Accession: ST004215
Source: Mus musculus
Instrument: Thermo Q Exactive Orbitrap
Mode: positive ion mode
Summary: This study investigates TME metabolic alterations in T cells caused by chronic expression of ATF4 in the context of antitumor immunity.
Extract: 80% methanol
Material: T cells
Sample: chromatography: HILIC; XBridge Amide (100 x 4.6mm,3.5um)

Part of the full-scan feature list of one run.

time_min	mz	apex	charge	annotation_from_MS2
1.60	98.0712	1.9e6	-
1.60	132.1055	6.1e5	-
1.63	173.1283	1.3e6	1
1.63	132.0965	6.0e5	-
1.65	150.0582	2.6e6	-	Methionine, C5H11NO2S [M+H]+
1.65	136.0616	1.1e6	-
1.65	60.0446	9.2e5	-
1.71	86.0964	4.3e6	1
1.77	72.0808	1.6e6	-
1.77	64.0159	8.6e5	-
1.77	60.0446	7.4e5	1
1.91	83.0604	8.8e6	-
1.91	95.0603	1.3e6	-
1.91	136.0616	9.7e5	-
1.91	123.0552	6.0e5	-	C6H6N2O [M+H]+
1.97	84.0807	8.2e5	-
2.05	136.0616	9.3e5	-
2.11	81.0447	4.0e6	-
2.25	129.1023	6.7e5	-
2.33	230.1397	2.0e6	1
2.33	79.9897	1.8e6	-
2.42	124.0869	2.2e6	-
2.45	86.0964	2.8e6	-
2.45	146.1650	1.5e6	1	spermidine, C7H19N3 [M+H]+
2.59	136.9400	1.3e6	-
2.65	95.0603	1.2e6	-
2.65	513.2526	6.7e5	1
2.67	492.3233	8.2e6	1
2.67	129.1023	8.0e5	-
2.67	475.2962	6.3e5	1
2.79	83.0603	8.9e6	-
2.79	95.0604	1.4e6	-
2.84	166.0862	5.5e6	-	C9H11NO2 [M+H]+
2.90	654.3310	1.0e7	1
2.90	195.1604	6.8e5	1
2.90	675.2592	6.1e5	1
2.95	670.3262	6.2e5	1
2.98	680.4788	7.3e5	1
3.01	409.2806	1.9e6	1
3.01	502.3163	9.7e5	1
